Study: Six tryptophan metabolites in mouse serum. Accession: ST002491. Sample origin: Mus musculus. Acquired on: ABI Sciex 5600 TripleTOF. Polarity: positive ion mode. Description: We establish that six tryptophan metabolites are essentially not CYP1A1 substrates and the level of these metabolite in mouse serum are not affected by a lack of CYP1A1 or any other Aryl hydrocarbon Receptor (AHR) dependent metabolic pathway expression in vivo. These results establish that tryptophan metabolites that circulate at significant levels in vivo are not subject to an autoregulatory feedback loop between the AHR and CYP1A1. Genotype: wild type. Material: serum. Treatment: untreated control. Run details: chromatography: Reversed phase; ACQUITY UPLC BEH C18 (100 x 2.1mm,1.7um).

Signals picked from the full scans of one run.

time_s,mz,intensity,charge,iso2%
190,313.1480,3.0e2,-,-
190,149.0227,2.1e2,-,-
190,72.9366,1.1e2,-,-
193,221.0888,8.0e2,-,-
193,61.0080,4.5e2,-,-
193,68.9935,2.8e2,-,-
193,394.1294,2.7e2,-,-
193,82.9960,2.5e2,-,-
195,328.1357,4.1e3,-,-
195,310.1245,2.0e3,-,-
200,190.0439,1.0e3,-,-
200,267.1188,5.8e2,-,-
200,215.0140,1.0e2,-,-
202,127.0725,3.0e3,-,-
202,189.0420,2.2e3,-,-
202,205.0140,1.9e3,-,-
202,69.0697,1.3e3,-,-
202,427.1325,4.5e2,-,-
202,382.0767,4.3e2,-,-
202,56.9650,3.0e2,-,-
202,165.0533,2.6e2,-,-
202,355.0691,1.4e2,-,-
202,183.0989,1.4e2,-,-
202,373.0879,1.4e2,-,-
204,359.1898,1.3e3,-,-
204,335.1284,9.7e2,-,-
204,327.0674,3.4e2,-,-
204,126.9646,2.8e2,-,-
204,413.2602,2.5e2,-,-
204,164.9196,2.3e2,-,-
204,127.0370,2.1e2,-,-
204,183.0627,1.8e2,-,-
204,139.9613,1.5e2,-,-
204,69.0113,1.5e2,-,-
207,356.1121,2.0e3,-,-
207,200.0346,3.7e2,-,-
209,225.0717,1.8e3,-,-
209,141.0531,6.8e2,-,-
209,185.0795,6.3e2,-,-
209,55.0098,2.8e2,-,-
209,123.0433,1.5e2,-,-
212,149.0228,1.1e2,-,-
214,279.1321,3.6e3,-,-
214,217.1035,3.4e3,-,-
214,376.1683,1.1e3,-,-
214,213.0722,8.2e2,-,-
214,255.0577,3.4e2,-,-
214,173.0793,3.4e2,-,-
214,285.1281,1.7e2,-,-
214,163.0326,1.4e2,-,-
214,155.1045,1.1e2,-,-
214,142.9595,1.1e2,-,-
214,84.9947,1.1e2,-,-
214,81.9372,9.8e1,-,-
216,237.1210,3.2e3,-,-
216,148.1114,4.1e2,-,-
216,163.0759,4.0e2,-,-
216,272.1248,3.8e2,-,-
216,239.0870,3.1e2,-,-
216,184.0583,2.9e2,-,-
216,141.0909,2.1e2,-,-
216,115.9631,2.0e2,-,-
216,139.9865,1.9e2,-,-
216,134.0810,1.8e2,-,-
216,96.9601,1.6e2,-,-
216,111.0097,1.5e2,-,-
216,128.9505,1.1e2,-,-
216,125.0958,1.0e2,-,-
216,91.0142,9.6e1,-,-
216,69.9941,6.5e1,-,-
219,187.0933,1.0e3,-,-
219,145.9539,1.3e2,-,-
221,275.1614,1.4e2,-,-
223,154.9656,1.8e2,-,-
226,197.0773,4.0e2,-,-
226,348.1722,2.7e2,-,-
228,157.0816,6.8e2,-,-
228,393.1413,2.7e2,-,-
228,215.1228,2.0e2,-,-
228,161.0943,1.5e2,-,-
231,249.0593,1.4e3,-,-
231,171.0625,5.9e2,-,-
231,112.9551,4.6e2,-,-
231,91.0544,3.6e2,-,-
233,110.0073,1.1e3,-,-
233,137.0588,4.3e2,-,-
233,115.0744,3.9e2,-,-
233,211.0924,3.2e2,-,-
235,140.0673,8.3e2,-,-
235,82.0136,2.6e2,-,-
235,193.0847,2.5e2,-,-
238,195.0995,3.6e2,-,-
238,151.0359,3.6e2,-,-
238,221.1131,3.3e2,-,-
238,217.1037,3.3e2,-,-
238,177.0888,2.6e2,-,-
238,156.0418,1.8e2,-,-
238,173.0788,1.3e2,-,-
238,85.9420,9.7e1,-,-
240,304.1473,2.0e3,-,-
240,73.0638,2.5e2,-,-
240,207.0990,2.1e2,-,-
240,98.9606,2.0e2,-,-
240,89.9394,1.1e2,-,-
242,247.1275,1.1e3,-,-
242,370.1197,4.2e2,-,-
242,271.1127,4.1e2,-,-
242,224.0909,3.6e2,-,-
242,322.1380,2.8e2,-,-
242,213.1098,2.5e2,-,-
242,298.0877,2.2e2,-,-
242,136.0741,1.5e2,-,-
247,239.0871,2.2e3,-,-
247,199.0937,1.2e3,-,-
247,163.0738,3.4e2,-,-
247,181.0837,3.2e2,-,-
247,167.0695,1.4e2,-,-
247,129.0526,1.0e2,-,-
250,307.1482,2.1e3,-,-
250,157.1208,2.4e2,-,-
250,212.0896,1.6e2,-,-
250,137.9634,1.2e2,-,-
250,111.0101,9.3e1,-,-
250,164.9203,8.8e1,-,-
250,91.0135,8.7e1,-,-
252,509.1273,1.7e3,1,-
252,157.0817,6.6e2,-,-
252,149.0219,3.2e2,-,-
252,177.9467,2.9e2,-,-
252,323.1444,2.7e2,-,-
252,185.0795,2.6e2,-,-
252,253.1370,2.1e2,-,-
252,223.1296,2.0e2,-,-
252,257.1332,1.9e2,-,-
252,102.0905,1.9e2,-,-
252,305.1329,1.9e2,-,-
252,158.0946,1.9e2,-,-
252,69.0120,1.8e2,-,-
252,138.9734,1.7e2,-,-
252,204.1217,1.7e2,-,-
252,117.9344,1.7e2,-,-
252,59.0498,7.2e1,-,-
254,113.9628,5.6e2,-,-
254,197.0825,3.6e2,-,-
254,182.9606,2.3e2,-,-
257,231.1183,2.1e3,-,-
257,190.0479,1.4e3,-,-
257,335.1218,4.1e2,-,-
257,132.1009,2.8e2,-,-
257,139.0746,2.6e2,-,-
257,99.9690,1.7e2,-,-
257,286.1357,1.6e2,-,-
257,311.1531,1.4e2,-,-
259,123.0796,3.3e3,1,-
259,187.0948,3.0e3,-,-
259,447.1488,1.5e3,-,-
259,243.0539,8.3e2,-,-
259,225.0408,5.6e2,-,-
259,95.0849,4.9e2,-,-
259,136.0706,3.3e2,-,-
259,295.0036,2.1e2,-,-
259,211.1296,2.1e2,-,-
259,128.9521,2.0e2,-,-
259,267.1181,1.6e2,-,-
259,140.9964,1.5e2,-,-
259,56.0494,1.2e2,-,-
261,182.0774,9.5e2,-,-
261,359.1248,9.0e2,-,-
261,218.9688,6.5e2,-,-
261,348.0678,4.6e2,-,-
261,233.1140,1.6e2,-,-
264,137.0583,1.6e3,-,-
264,155.0686,1.4e3,-,-
264,426.1932,1.3e3,-,-
264,141.0895,1.0e3,-,-
264,114.0901,7.5e2,-,-
264,439.0941,4.2e2,-,-
264,105.0695,3.3e2,-,-
264,81.0700,3.1e2,-,-
264,301.1292,2.3e2,-,-
264,303.1190,2.1e2,-,-
264,263.1243,1.4e2,-,-
264,221.0779,1.1e2,-,-
266,173.0792,2.9e3,-,-
266,214.0761,4.8e2,-,-
266,201.1080,4.0e2,-,-
266,87.0439,1.8e2,-,-
266,55.0055,1.6e2,-,-
266,309.1309,1.3e2,-,-
269,167.1058,1.3e2,-,-
271,297.1295,7.2e2,-,-
271,786.1560,2.5e2,-,-
271,166.0859,2.3e2,-,-
271,197.0778,1.5e2,-,-
271,142.9601,1.1e2,-,-
273,365.0816,1.4e3,1,-
273,153.0899,5.7e2,-,-
273,257.0993,3.5e2,-,-
273,156.0415,2.1e2,-,-
273,140.9607,1.9e2,-,-
273,113.0577,1.6e2,-,-
273,227.1239,1.4e2,-,-
276,305.1547,2.8e3,-,-
276,213.0719,1.8e3,-,-
276,269.1351,2.4e2,-,-
276,91.0133,6.1e1,-,-
278,390.1825,2.2e3,-,-
278,308.0859,1.1e2,-,-
278,135.9244,8.1e1,-,-
280,292.9876,1.2e3,-,-
280,134.0588,9.6e2,-,-
280,277.0102,5.6e2,-,-
280,481.1747,2.8e2,-,-
283,360.0645,2.3e3,-,-
283,339.0871,2.1e3,-,-
283,257.9779,1.2e3,-,-
283,308.9596,8.3e2,1,-
283,251.9608,4.4e2,-,-
283,492.9687,4.0e2,-,-
283,132.0435,3.9e2,-,-
283,214.0160,3.3e2,-,-
283,325.0864,3.3e2,-,-
283,232.9764,2.7e2,-,-
283,307.0804,1.7e2,-,-
283,177.9481,1.6e2,-,-
283,215.0178,1.2e2,-,-
283,161.0115,1.1e2,-,-
285,269.1329,5.5e2,-,-
285,313.1602,4.7e2,-,-
285,130.1578,4.0e2,-,-
285,145.9535,2.4e2,-,-
285,297.0927,2.2e2,-,-
285,151.1108,1.8e2,-,-
285,365.1793,1.7e2,-,-
285,249.1818,1.6e2,-,-
285,161.0964,1.6e2,-,-
285,90.5062,1.4e2,-,-
285,81.9370,1.3e2,-,-
285,169.1210,9.5e1,-,-
285,229.1037,8.9e1,-,-
288,377.1429,1.8e3,-,-
288,247.1718,4.8e2,-,-
290,321.1626,1.7e3,-,-
290,213.1090,1.4e3,-,-
290,279.1213,1.9e2,-,-
292,105.0329,3.4e3,-,-
292,253.1024,2.0e3,-,-
292,285.1317,1.3e3,-,-
292,271.1128,5.5e2,-,-
292,175.0326,3.6e2,-,-
292,177.0883,3.2e2,-,-
292,275.0839,1.4e2,-,-
292,124.0864,1.2e2,-,-
292,311.1074,1.0e2,-,-
295,327.1386,3.2e2,-,-
295,263.1322,2.5e2,-,-
295,301.1597,1.7e2,-,-
297,211.0923,1.4e3,-,-
297,268.1506,1.0e3,-,-
297,251.1238,6.0e2,-,-
297,153.0897,5.9e2,-,-
297,281.0984,4.2e2,-,-
297,209.1148,4.2e2,-,-
297,305.1339,3.5e2,-,-
297,279.1165,2.7e2,-,-
297,337.1204,2.4e2,-,-
297,319.1098,2.1e2,-,-
297,287.1211,2.1e2,-,-
297,186.9539,1.9e2,-,-
297,223.9878,1.6e2,-,-
297,85.9407,1.4e2,-,-
297,149.0443,1.2e2,-,-
297,56.9424,1.0e2,-,-
297,121.0638,9.5e1,-,-
297,245.0751,8.3e1,-,-
299,257.0974,2.0e3,-,-
299,217.1052,1.7e3,-,-
299,144.1007,1.2e3,-,-
299,303.1149,5.0e2,-,-
302,349.1797,3.4e3,-,-
302,279.0814,2.5e2,-,-
302,221.0775,9.5e1,-,-
304,363.1601,7.4e2,-,-
307,377.1428,2.2e3,-,-
307,375.1368,1.2e2,-,-
307,269.1003,1.2e2,-,-
307,89.9396,1.1e2,-,-
307,369.1528,9.2e1,-,-
307,197.0788,9.1e1,-,-
307,80.0487,7.0e1,-,-
309,245.1339,1.3e3,-,-
309,223.0927,4.2e2,-,-
309,246.1382,4.1e2,-,-
309,392.2842,4.0e2,-,-
309,207.0618,3.9e2,-,-
309,126.9626,2.9e2,-,-
309,116.0701,2.6e2,-,-
309,215.0884,2.4e2,-,-
309,167.0688,2.1e2,-,-
309,165.0884,2.0e2,-,-
309,145.9287,1.8e2,-,-
309,233.0752,1.7e2,-,-
309,182.9842,1.6e2,-,-
309,299.1096,1.5e2,-,-
309,53.8443,1.5e2,-,-
309,253.1762,1.5e2,-,-
309,100.9560,1.5e2,-,-
309,324.1434,1.3e2,-,-
309,157.0824,1.3e2,-,-
309,353.1180,1.0e2,-,-
309,69.9937,9.9e1,-,-
309,139.9633,8.8e1,-,-
311,169.0846,3.9e3,-,-
311,151.0743,2.5e3,-,-
311,123.0798,2.3e3,-,-
311,95.0851,3.9e2,-,-
314,171.0986,6.2e2,-,-
314,339.1450,1.4e2,-,-
314,275.1597,1.4e2,-,-
316,289.1374,2.6e3,-,-
316,249.0695,4.2e2,-,-
316,243.0518,4.0e2,-,-
316,243.1181,2.2e2,-,-
316,253.1385,2.0e2,-,-
316,191.0662,1.5e2,-,-
316,142.9592,1.2e2,-,-
316,213.0712,1.1e2,-,-
318,122.9632,6.5e2,-,-
318,263.1266,3.0e2,-,-
318,179.1038,2.3e2,-,-
318,139.0736,2.2e2,-,-
318,129.0525,2.0e2,-,-
318,193.1213,1.6e2,-,-
318,229.1036,1.5e2,-,-
321,273.1647,6.1e2,-,-
321,388.2175,4.8e2,-,-
321,362.2381,4.4e2,-,-
321,325.1241,3.9e2,-,-
321,285.1268,3.9e2,-,-
321,211.1318,3.1e2,-,-
321,397.1815,2.9e2,-,-
321,476.8279,2.8e2,-,-
321,115.9626,2.8e2,-,-
321,331.2026,2.7e2,-,-
321,218.2119,2.1e2,-,-
321,60.0443,2.0e2,-,-
321,237.1063,2.0e2,-,-
321,413.2604,1.8e2,-,-
321,151.0357,1.7e2,-,-
321,84.9936,1.7e2,-,-
321,353.1586,1.3e2,-,-
321,125.9623,1.0e2,-,-
323,241.1026,1.6e3,-,-
323,183.1003,8.5e2,-,-
323,137.0952,3.5e2,-,-
323,201.1105,2.9e2,-,-
323,98.9605,2.1e2,-,-
323,119.0842,2.0e2,-,-
323,233.1127,9.1e1,-,-
326,393.2062,4.1e3,1,-
326,388.2502,1.4e3,-,-
326,279.1573,2.6e2,-,-
326,335.1204,2.4e2,-,-
326,307.1492,1.9e2,-,-
326,247.0906,1.4e2,-,-
328,321.1632,2.9e3,-,-
328,407.1837,6.2e2,-,-
328,215.1238,5.1e2,-,-
330,839.7224,2.7e3,-,-
330,841.7290,2.7e3,-,-
330,844.7351,2.6e3,-,-
330,825.2549,1.8e3,-,-
330,819.7770,1.6e3,-,-
330,283.1127,1.6e3,-,-
330,243.1206,4.9e2,-,-
330,229.1405,2.2e2,-,-
333,718.3184,4.2e3,-,-
333,559.1480,5.0e2,-,-
333,239.1243,4.4e2,-,-
333,313.9046,4.4e2,-,-
333,797.7428,4.3e2,-,-
333,378.1651,4.2e2,-,-
333,295.1488,3.7e2,-,-
333,67.0219,3.7e2,-,-
333,287.1447,3.2e2,-,-
333,323.1440,3.1e2,-,-
333,405.1890,2.9e2,-,-
333,325.1600,2.5e2,-,-
333,723.3989,2.0e2,-,-
335,123.0796,2.8e3,1,-
335,169.0848,2.5e3,-,-
335,141.0901,2.2e3,-,-
335,187.0950,1.9e3,-,-
335,151.0748,1.5e3,-,-
335,95.0854,9.3e2,-,-
335,309.1274,4.1e2,-,-
335,197.1140,2.5e2,-,-
335,241.1402,1.5e2,-,-
337,289.1592,7.3e2,-,-
337,134.0795,3.1e2,-,-
